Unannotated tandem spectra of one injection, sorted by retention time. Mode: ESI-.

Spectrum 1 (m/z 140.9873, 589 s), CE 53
mass = 125.219, 132.012, 138.592, 58.794, 76.918
int = 1.00, 0.95, 0.85, 0.74, 0.67

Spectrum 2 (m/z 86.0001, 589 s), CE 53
mass = 86.000, 59.717, 62.855
int = 1.00, 0.13, 0.13

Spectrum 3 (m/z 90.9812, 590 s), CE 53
mass = 86.883, 71.804, 85.140, 72.037, 54.258, 51.972, 50.538, 51.154
int = 1.00, 0.95, 0.86, 0.81, 0.74, 0.74, 0.73, 0.71

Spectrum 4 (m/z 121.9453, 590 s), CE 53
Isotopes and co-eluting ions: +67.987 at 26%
mass = 61.988, 112.140, 76.904, 64.938
int = 1.00, 0.09, 0.08, 0.07

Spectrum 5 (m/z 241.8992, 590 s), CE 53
mass = 103.921, 61.988, 223.186, 92.052
int = 1.00, 0.47, 0.08, 0.06

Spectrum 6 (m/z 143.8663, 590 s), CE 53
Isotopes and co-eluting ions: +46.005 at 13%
mass = 91.990, 141.921, 65.479, 73.590
int = 1.00, 0.91, 0.86, 0.84

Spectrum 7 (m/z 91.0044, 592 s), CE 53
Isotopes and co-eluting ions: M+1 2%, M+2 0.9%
mass = 83.803, 71.870, 68.595, 64.743, 70.213
int = 1.00, 0.92, 0.90, 0.89, 0.83

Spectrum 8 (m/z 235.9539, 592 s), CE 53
mass = 61.988
int = 1.00

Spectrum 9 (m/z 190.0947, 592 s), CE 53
mass = 61.988, 143.866, 190.095, 161.877, 127.079, 172.072, 99.056, 75.013, 75.911, 136.097
int = 1.00, 0.71, 0.66, 0.62, 0.32, 0.31, 0.23, 0.12, 0.08, 0.08

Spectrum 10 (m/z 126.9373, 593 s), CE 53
mass = 82.947, 91.993, 91.988
int = 1.00, 0.27, 0.19

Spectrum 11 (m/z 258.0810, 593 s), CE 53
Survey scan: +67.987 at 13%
mass = 190.095, 172.072, 127.079, 212.078, 91.993, 99.056, 201.884
int = 1.00, 0.65, 0.59, 0.50, 0.49, 0.45, 0.39

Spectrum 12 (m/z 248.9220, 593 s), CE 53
mass = 99.927, 61.988, 227.030, 91.992, 70.940
int = 1.00, 0.33, 0.21, 0.19, 0.15

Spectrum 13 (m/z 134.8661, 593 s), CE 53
mass = 134.867, 92.026, 91.990, 65.015, 119.128, 62.042, 56.983
int = 1.00, 0.36, 0.25, 0.10, 0.09, 0.07, 0.07

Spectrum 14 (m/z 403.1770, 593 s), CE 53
mass = 190.095, 127.078, 403.179, 172.072, 99.056, 91.992, 114.075
int = 1.00, 0.63, 0.59, 0.56, 0.39, 0.26, 0.19

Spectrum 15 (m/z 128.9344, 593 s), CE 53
mass = 84.944, 91.992, 68.030, 77.045, 81.021
int = 1.00, 0.21, 0.18, 0.17, 0.15

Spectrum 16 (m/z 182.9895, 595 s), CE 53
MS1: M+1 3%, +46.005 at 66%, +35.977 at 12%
mass = 68.996, 112.987
int = 1.00, 0.26

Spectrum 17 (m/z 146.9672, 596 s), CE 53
mass = 61.988, 91.992, 81.887, 62.053, 68.890
int = 1.00, 0.04, 0.02, 0.02, 0.02

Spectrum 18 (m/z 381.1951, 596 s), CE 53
mass = 190.095, 91.990, 350.263, 127.079, 78.931, 52.963
int = 1.00, 0.67, 0.58, 0.56, 0.43, 0.31

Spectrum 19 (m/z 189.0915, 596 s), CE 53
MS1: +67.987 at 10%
mass = 91.992, 159.827, 52.677
int = 1.00, 0.61, 0.48

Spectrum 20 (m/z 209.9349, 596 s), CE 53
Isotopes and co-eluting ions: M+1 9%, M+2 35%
mass = 91.989, 91.995, 59.085, 133.020
int = 1.00, 0.39, 0.37, 0.32

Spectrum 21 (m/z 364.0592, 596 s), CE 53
mass = 154.949, 91.990, 190.094, 143.579, 166.602, 84.504, 61.114, 82.301, 68.250, 55.804
int = 1.00, 0.95, 0.55, 0.36, 0.32, 0.28, 0.28, 0.28, 0.26, 0.23

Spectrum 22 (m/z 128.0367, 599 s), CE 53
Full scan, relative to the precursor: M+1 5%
mass = 128.037, 81.505, 59.617, 58.417, 53.010, 51.396, 50.309
int = 1.00, 0.07, 0.06, 0.06, 0.06, 0.06, 0.05

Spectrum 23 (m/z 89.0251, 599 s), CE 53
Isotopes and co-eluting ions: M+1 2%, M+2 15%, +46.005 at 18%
mass = 89.025, 74.474, 80.560, 54.503
int = 1.00, 0.04, 0.04, 0.03

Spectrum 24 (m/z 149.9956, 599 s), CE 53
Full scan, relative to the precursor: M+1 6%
mass = 149.995, 91.991, 73.086, 73.938, 61.092, 69.028
int = 1.00, 0.94, 0.43, 0.42, 0.42, 0.39

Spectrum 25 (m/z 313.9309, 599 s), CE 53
mass = 61.988, 91.992, 93.260, 111.284, 79.332, 108.402, 50.180
int = 1.00, 0.06, 0.04, 0.04, 0.04, 0.03, 0.03

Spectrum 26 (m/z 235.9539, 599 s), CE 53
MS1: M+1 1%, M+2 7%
mass = 61.988, 91.993, 185.593, 206.910, 138.524, 77.472
int = 1.00, 0.06, 0.04, 0.04, 0.04, 0.04

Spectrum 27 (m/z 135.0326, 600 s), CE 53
mass = 92.026, 135.033, 65.015
int = 1.00, 0.64, 0.56

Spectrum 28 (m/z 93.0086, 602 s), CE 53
mass = 65.015, 93.010, 85.940
int = 1.00, 0.81, 0.53

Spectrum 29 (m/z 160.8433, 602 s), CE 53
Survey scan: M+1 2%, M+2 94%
mass = 160.843, 85.416, 118.536, 136.981, 150.640, 56.221, 143.705, 92.413, 53.596, 82.205, 50.748, 67.368, 66.274, 50.969
int = 1.00, 0.03, 0.03, 0.03, 0.02, 0.02, 0.02, 0.02, 0.02, 0.02, 0.02, 0.02, 0.02, 0.02

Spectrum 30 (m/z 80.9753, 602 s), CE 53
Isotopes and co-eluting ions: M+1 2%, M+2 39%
mass = 52.665, 51.087, 55.722
int = 1.00, 0.96, 0.84

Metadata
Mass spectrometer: Thermo Q Exactive Orbitrap
Run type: blank
Project: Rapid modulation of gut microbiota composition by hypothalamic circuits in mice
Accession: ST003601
